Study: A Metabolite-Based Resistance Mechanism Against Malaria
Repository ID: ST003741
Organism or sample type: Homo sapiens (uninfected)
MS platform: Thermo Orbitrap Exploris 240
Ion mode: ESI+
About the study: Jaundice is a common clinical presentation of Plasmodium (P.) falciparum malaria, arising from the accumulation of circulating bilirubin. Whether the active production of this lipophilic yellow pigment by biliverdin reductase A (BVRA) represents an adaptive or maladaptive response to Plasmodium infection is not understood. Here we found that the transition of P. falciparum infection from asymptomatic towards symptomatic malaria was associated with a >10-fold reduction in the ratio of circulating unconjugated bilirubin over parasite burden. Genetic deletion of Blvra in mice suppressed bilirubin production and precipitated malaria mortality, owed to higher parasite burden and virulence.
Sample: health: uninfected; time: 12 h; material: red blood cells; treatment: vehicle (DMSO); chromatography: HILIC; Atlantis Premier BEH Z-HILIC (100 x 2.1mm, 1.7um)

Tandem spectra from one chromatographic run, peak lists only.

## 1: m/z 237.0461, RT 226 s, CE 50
52.3449=54
56.6366=54
87.5394=56
139.9602=66
237.0468=100

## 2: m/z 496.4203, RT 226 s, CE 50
65.9917=58
89.0601=100
90.8786=67
164.9350=69

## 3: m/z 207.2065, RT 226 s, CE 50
47.1540=65
70.4601=76
90.9401=67
104.1064=100
157.9355=62

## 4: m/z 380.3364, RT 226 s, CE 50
89.0959=92
90.5813=100
169.2412=91
215.6594=98
284.6957=99
346.9882=97

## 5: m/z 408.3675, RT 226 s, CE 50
56.2417=79
71.3399=71
89.6804=67
128.5920=76
171.0369=100
312.7599=95

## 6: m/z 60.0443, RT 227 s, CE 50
43.0178=32
60.0443=100

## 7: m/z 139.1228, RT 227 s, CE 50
56.0080=13
92.1104=28
121.0394=26
139.1227=100

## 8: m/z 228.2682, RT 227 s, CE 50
228.2673=100
289.8611=41
485.9561=40
679.0843=42
680.6312=40
722.2563=44
825.9012=41
1149.9542=48
1304.6678=44
1427.9436=46
1485.9325=46
1803.6658=41
1883.8979=45
1945.3170=50
2083.5876=48
2116.4409=45
2260.6091=46
2356.9365=41
2508.1409=42
2819.8018=47
2862.5952=49
3088.6287=44

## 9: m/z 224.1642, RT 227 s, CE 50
53.3342=43
56.2357=40
105.7473=41
175.2165=42
224.1652=100

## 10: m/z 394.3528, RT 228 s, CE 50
91.0396=100
133.0449=89
170.2023=88
383.4129=92

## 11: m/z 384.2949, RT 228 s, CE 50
56.8145=75
59.0490=100
87.1414=79
244.8532=66

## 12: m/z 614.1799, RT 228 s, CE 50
75.0384=13
83.0064=14
87.9832=11
89.0596=14
95.9537=11
495.1472=52
496.1555=54
555.1716=52
614.1810=100

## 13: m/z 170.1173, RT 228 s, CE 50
55.0546=100

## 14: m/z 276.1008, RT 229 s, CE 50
87.2593=75
99.9631=65
112.1166=71
138.4049=77
216.4739=71
244.0766=100

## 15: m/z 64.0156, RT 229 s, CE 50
41.0396=83
41.8804=78
42.1031=75
44.2163=87
45.2761=86
45.4125=100
45.7403=80
46.5465=98
47.0736=93
47.9654=68
51.3270=80
52.3869=77
54.2230=76
55.5158=77
57.8446=80
58.8997=76

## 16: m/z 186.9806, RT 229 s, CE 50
45.0202=65
50.5935=68
94.4365=64
119.9757=100

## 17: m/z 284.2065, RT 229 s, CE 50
55.2675=74
107.1389=73
124.2723=75
135.2491=74
160.7578=69
211.1514=100

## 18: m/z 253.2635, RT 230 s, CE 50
52.9610=20
134.9895=19
147.8926=19
253.2636=100

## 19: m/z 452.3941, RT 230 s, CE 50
74.6249=91
96.4227=100

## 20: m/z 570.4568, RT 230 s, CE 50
94.9812=96
119.8868=81
224.9690=89
357.1032=100

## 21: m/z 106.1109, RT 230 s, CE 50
47.0377=6
60.0808=18
106.1120=100

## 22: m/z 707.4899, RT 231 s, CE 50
84.9843=28
192.1301=27
327.0785=100
383.1441=31
397.1829=28
439.2032=59
495.2668=100
551.3298=92
607.3928=47
653.1226=31

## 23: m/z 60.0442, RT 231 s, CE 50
43.0178=33
60.0443=100

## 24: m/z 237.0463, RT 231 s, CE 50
85.0283=67
109.9844=35
111.1153=35
145.1846=33
211.0574=32
237.0474=100

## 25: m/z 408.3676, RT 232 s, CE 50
50.3255=90
58.5724=89
60.7245=87
136.6553=100
140.7668=92

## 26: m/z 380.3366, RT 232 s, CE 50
65.8564=77
108.2759=68
122.5425=66
131.7021=74
139.4118=78
175.3264=100
186.5700=66
228.4278=82
243.0747=62

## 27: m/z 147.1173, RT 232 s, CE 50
45.0336=13
60.0810=20
64.9273=18
88.0441=14
123.9648=23
147.1175=100

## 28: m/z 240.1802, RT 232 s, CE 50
54.6027=100
65.4388=98
140.8007=88

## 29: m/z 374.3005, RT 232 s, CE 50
51.5388=88
59.6054=100
69.7343=92
95.6254=76
134.3457=80
139.0153=78
140.2013=83
140.7309=85

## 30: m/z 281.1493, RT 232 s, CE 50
50.3761=71
50.4996=100
51.0451=89
52.3713=85
55.6600=81
58.0023=80
67.5312=97
77.4710=80
92.7477=92
